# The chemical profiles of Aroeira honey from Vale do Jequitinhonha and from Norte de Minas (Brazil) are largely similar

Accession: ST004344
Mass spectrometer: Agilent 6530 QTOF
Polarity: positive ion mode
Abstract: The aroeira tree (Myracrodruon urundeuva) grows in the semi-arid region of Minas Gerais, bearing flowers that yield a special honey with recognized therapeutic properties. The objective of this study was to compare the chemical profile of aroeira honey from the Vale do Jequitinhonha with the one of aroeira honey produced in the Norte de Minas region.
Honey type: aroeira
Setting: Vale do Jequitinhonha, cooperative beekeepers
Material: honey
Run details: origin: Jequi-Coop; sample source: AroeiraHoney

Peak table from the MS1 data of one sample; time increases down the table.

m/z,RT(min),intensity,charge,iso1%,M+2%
141.957,11.85,1.1e3,-,-,-
128.143,11.85,1.1e3,-,-,-
412.178,11.85,1.0e3,-,-,-
263.126,11.85,1.0e3,-,-,-
121.064,11.85,2.9e3,-,-,-
244.942,11.85,2.1e3,-,-,-
144.174,11.85,1.7e3,-,-,-
204.888,11.85,1.2e3,-,-,-
207.031,11.85,1.1e3,-,-,-
257.106,11.85,1.1e3,-,-,-
162.113,11.85,1.0e3,-,-,-
104.106,11.85,1.0e3,-,-,-
348.123,11.86,2.3e3,-,-,-
576.322,11.86,1.3e3,-,-,-
151.075,11.86,1.2e3,-,-,-
114.092,11.86,1.2e3,-,-,-
429.235,11.86,1.1e3,-,-,-
271.114,11.86,1.1e3,-,-,-
105.036,11.86,9.6e2,-,-,-
311.143,11.86,9.3e2,-,-,-
421.074,11.87,1.3e3,-,-,-
123.116,11.87,1.3e3,-,-,-
273.177,11.87,1.2e3,-,-,-
313.174,11.87,1.2e3,-,-,-
425.219,11.87,1.1e3,-,-,-
253.141,11.88,3.0e3,-,-,-
365.113,11.88,2.3e3,-,-,-
337.119,11.88,1.6e3,-,-,-
116.975,11.88,1.1e3,-,-,-
227.129,11.88,1.0e3,-,-,-
279.064,11.89,1.9e3,-,-,-
228.102,11.89,1.6e3,-,-,-
361.147,11.89,1.1e3,-,-,-
144.102,11.89,9.9e2,-,-,-
349.186,11.89,9.9e2,-,-,-
287.231,11.89,9.5e2,-,-,-
223.096,11.90,1.2e3,-,-,-
339.132,11.90,1.2e3,-,-,-
273.095,11.90,1.1e3,-,-,-
201.018,11.90,1.1e3,-,-,-
381.082,11.90,1.1e3,-,-,-
391.170,11.90,1.1e3,-,-,-
137.094,11.90,9.7e2,-,-,-
195.095,11.90,9.7e2,-,-,-
293.129,11.90,3.8e3,-,-,-
179.070,11.90,1.4e3,-,-,-
368.069,11.90,1.1e3,-,-,-
158.060,11.90,1.0e3,-,-,-
213.149,11.91,2.8e3,-,-,-
249.109,11.91,2.5e3,-,-,-
943.991,11.91,2.1e3,-,-,-
330.174,11.91,1.4e3,-,-,-
150.111,11.91,1.4e3,-,-,-
441.173,11.91,9.8e2,-,-,-
201.124,11.92,2.0e3,-,-,-
153.090,11.92,1.8e3,-,-,-
239.090,11.92,1.0e3,-,-,-
153.135,11.92,9.9e2,-,-,-
339.137,11.92,9.8e2,-,-,-
181.085,11.93,2.1e3,-,-,-
325.127,11.93,2.1e3,-,-,-
163.075,11.93,2.1e3,-,-,-
405.248,11.93,2.1e3,1,39,-
455.180,11.93,1.9e3,-,-,-
331.106,11.93,1.7e3,-,-,-
261.131,11.93,1.7e3,-,-,-
361.099,11.93,1.5e3,-,-,-
186.149,11.93,1.5e3,-,-,-
207.100,11.93,1.4e3,-,-,-
265.022,11.93,1.4e3,-,-,-
477.822,11.93,1.1e3,-,-,-
341.264,11.93,1.0e3,-,-,-
120.044,11.93,9.2e2,-,-,-
209.080,11.94,3.1e3,-,-,-
247.133,11.94,2.3e3,-,-,-
349.102,11.94,2.2e3,1,30,-
287.126,11.94,1.9e3,-,-,-
313.178,11.94,1.5e3,-,-,-
441.299,11.94,1.3e3,-,-,-
255.119,11.94,9.4e2,-,-,-
158.154,11.95,3.6e3,-,-,-
309.131,11.95,3.6e3,-,-,-
305.129,11.95,3.0e3,-,-,-
449.790,11.95,1.8e3,-,-,-
369.148,11.95,1.2e3,-,-,-
235.094,11.95,9.9e2,-,-,-
297.111,11.96,2.5e3,-,-,-
110.975,11.96,2.4e3,-,-,-
376.198,11.96,2.2e3,-,-,-
176.986,11.96,1.3e3,-,-,-
121.098,11.96,1.1e3,-,-,-
161.095,11.96,1.0e3,-,-,-
401.160,11.96,1.0e3,-,-,-
251.162,11.96,9.5e2,-,-,-
277.135,11.96,3.8e3,-,-,-
150.125,11.96,1.8e3,-,-,-
220.113,11.96,1.6e3,-,-,-
441.804,11.96,1.2e3,-,-,-
111.045,11.96,1.2e3,-,-,-
111.093,11.96,1.1e3,-,-,-
450.244,11.97,2.5e3,2,54,-
109.075,11.97,2.1e3,-,-,-
267.117,11.97,2.0e3,-,-,-
349.184,11.97,1.2e3,-,-,-
428.159,11.97,9.4e2,-,-,-
313.125,11.98,2.6e3,1,30,-
121.028,11.98,2.6e3,-,-,-
241.090,11.98,1.6e3,-,-,-
336.148,11.98,1.2e3,-,-,-
110.071,11.98,1.2e3,-,-,-
128.950,11.98,1.1e3,-,-,-
130.065,11.98,1.1e3,-,-,-
263.166,11.98,1.1e3,-,-,-
405.245,11.99,2.5e3,1,37,-
369.062,11.99,2.1e3,-,-,-
273.130,11.99,1.4e3,-,-,-
379.280,11.99,1.0e3,-,-,-
102.091,11.99,9.9e2,-,-,-
105.034,11.99,9.7e2,-,-,-
479.310,11.99,9.2e2,-,-,-
367.164,12.00,3.2e3,1,37,-
170.154,12.00,1.5e3,-,-,-
353.303,12.00,1.4e3,-,-,-
299.151,12.00,1.1e3,-,-,-
127.073,12.00,1.1e3,-,-,-
325.271,12.00,1.0e3,-,-,-
243.942,12.00,9.7e2,-,-,-
139.008,12.00,9.6e2,-,-,-
200.106,12.00,9.3e2,-,-,-
353.244,12.01,2.5e3,1,32,-
161.060,12.01,2.1e3,-,-,-
349.089,12.01,1.8e3,-,-,-
382.146,12.01,1.4e3,-,-,-
309.126,12.01,1.2e3,-,-,-
417.200,12.01,1.1e3,-,-,-
133.050,12.01,1.1e3,-,-,-
124.991,12.01,1.0e3,-,-,-
238.140,12.01,9.8e2,-,-,-
271.206,12.01,9.7e2,-,-,-
217.106,12.01,1.7e3,-,-,-
198.149,12.01,1.5e3,-,-,-
261.045,12.01,1.1e3,-,-,-
399.093,12.01,1.1e3,-,-,-
203.081,12.01,1.1e3,-,-,-
355.129,12.02,3.4e3,1,22,-
625.304,12.02,1.9e3,-,-,-
223.132,12.02,1.7e3,-,-,-
143.062,12.02,1.7e3,-,-,-
122.126,12.02,1.6e3,-,-,-
158.191,12.02,1.5e3,-,-,-
303.143,12.02,1.4e3,-,-,-
307.112,12.02,1.2e3,-,-,-
179.142,12.02,1.1e3,-,-,-
135.117,12.02,1.1e3,-,-,-
132.102,12.02,1.1e3,-,-,-
319.113,12.02,1.1e3,-,-,-
121.100,12.02,9.9e2,-,-,-
160.076,12.03,1.3e3,-,-,-
241.122,12.03,1.3e3,-,-,-
273.099,12.03,1.3e3,-,-,-
371.166,12.03,9.9e2,-,-,-
139.075,12.03,9.4e2,-,-,-
227.127,12.05,1.5e3,-,-,-
155.106,12.05,1.4e3,-,-,-
151.035,12.06,2.4e3,-,-,-
150.112,12.06,1.7e3,-,-,-
137.132,12.06,1.2e3,-,-,-
177.958,12.06,1.1e3,-,-,-
307.190,12.06,9.2e2,-,-,-
112.007,12.08,1.9e3,-,-,-
199.077,12.08,1.6e3,-,-,-
114.066,12.08,1.3e3,-,-,-
325.103,12.08,1.3e3,-,-,-
149.057,12.09,1.0e3,-,-,-
128.986,12.10,2.5e3,-,-,-
171.102,12.10,2.2e3,-,-,-
280.160,12.10,1.7e3,-,-,-
127.038,12.10,1.6e3,-,-,-
253.143,12.10,9.6e2,-,-,-
100.932,12.11,2.2e3,-,-,-
137.964,12.11,1.9e3,-,-,-
165.902,12.11,1.2e3,-,-,-
111.042,12.11,1.2e3,-,-,-
171.041,12.11,1.0e3,-,-,-
184.986,12.12,2.9e3,-,-,-
145.955,12.12,2.3e3,-,-,-
335.104,12.12,2.3e3,-,-,-
101.964,12.12,2.0e3,-,-,-
243.088,12.12,2.0e3,1,26,-
158.997,12.12,1.9e3,-,-,-
115.958,12.12,1.8e3,-,-,-
285.111,12.12,1.5e3,-,-,-
103.075,12.12,1.4e3,-,-,-
265.070,12.12,1.3e3,-,-,-
209.118,12.12,1.3e3,-,-,-
245.164,12.12,1.3e3,-,-,-
239.127,12.12,1.1e3,-,-,-
122.964,12.12,1.0e3,-,-,-
369.066,12.12,1.0e3,-,-,-
330.124,12.12,1.6e3,-,-,-
375.196,12.12,1.6e3,-,-,-
411.152,12.12,1.0e3,-,-,-
